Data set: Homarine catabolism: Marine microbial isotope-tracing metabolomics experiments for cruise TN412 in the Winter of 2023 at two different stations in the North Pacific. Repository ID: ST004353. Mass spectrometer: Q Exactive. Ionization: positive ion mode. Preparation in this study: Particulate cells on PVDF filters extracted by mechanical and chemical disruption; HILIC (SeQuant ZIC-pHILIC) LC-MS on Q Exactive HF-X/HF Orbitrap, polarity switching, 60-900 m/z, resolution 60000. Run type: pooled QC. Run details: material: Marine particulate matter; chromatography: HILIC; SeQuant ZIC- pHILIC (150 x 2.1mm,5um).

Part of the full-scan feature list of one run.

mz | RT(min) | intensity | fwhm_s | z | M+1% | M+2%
170.118 | 3.22 | 4.2e4 | 25 | - | - | -
424.263 | 3.22 | 3.0e4 | 28 | - | - | -
252.144 | 3.24 | 4.9e4 | 14 | - | - | -
355.934 | 3.24 | 4.1e4 | 161 | - | - | -
233.112 | 3.24 | 3.2e4 | 7 | - | - | -
112.420 | 3.25 | 5.1e4 | 6 | - | - | -
698.793 | 3.25 | 3.7e4 | 7 | - | - | -
354.099 | 3.25 | 3.2e4 | 19 | - | - | -
127.073 | 3.27 | 6.8e4 | 184 | - | - | -
188.027 | 3.27 | 4.0e4 | 74 | - | - | -
153.102 | 3.27 | 3.1e4 | 23 | - | - | -
220.133 | 3.28 | 7.8e4 | 17 | - | - | -
340.041 | 3.28 | 3.3e4 | 6 | - | - | -
86.061 | 3.30 | 1.4e5 | 37 | - | - | -
230.248 | 3.30 | 1.2e5 | 77 | - | - | -
112.175 | 3.30 | 7.9e4 | 4 | - | - | -
142.123 | 3.30 | 3.7e4 | 34 | - | - | -
185.115 | 3.30 | 3.2e4 | 5 | - | - | -
97.992 | 3.30 | 3.1e4 | 43 | - | - | -
112.050 | 3.31 | 5.0e4 | 8 | - | - | -
239.149 | 3.31 | 3.5e4 | 17 | - | - | -
226.904 | 3.34 | 3.2e4 | 19 | - | - | -
112.420 | 3.36 | 5.2e4 | 10 | - | - | -
153.139 | 3.36 | 4.6e4 | 69 | - | - | -
310.310 | 3.37 | 3.5e4 | 58 | - | - | -
138.055 | 3.39 | 3.2e4 | 10 | - | - | -
484.898 | 3.39 | 3.1e4 | 21 | - | - | -
420.145 | 3.40 | 3.3e4 | 22 | - | - | -
108.081 | 3.40 | 3.0e4 | 55 | - | - | -
256.165 | 3.40 | 3.0e4 | 8 | - | - | -
147.959 | 3.42 | 3.0e4 | 46 | - | - | -
115.095 | 3.45 | 4.4e4 | 22 | - | - | -
141.113 | 3.45 | 3.0e4 | 9 | - | - | -
112.087 | 3.47 | 2.9e5 | 4 | - | - | -
102.067 | 3.47 | 2.0e5 | 6 | - | - | -
87.056 | 3.47 | 1.9e5 | 4 | - | - | -
89.071 | 3.47 | 1.7e5 | 5 | - | - | -
85.077 | 3.47 | 1.7e5 | 4 | - | - | -
103.087 | 3.47 | 1.6e5 | 4 | - | - | -
128.082 | 3.47 | 1.5e5 | 9 | - | - | -
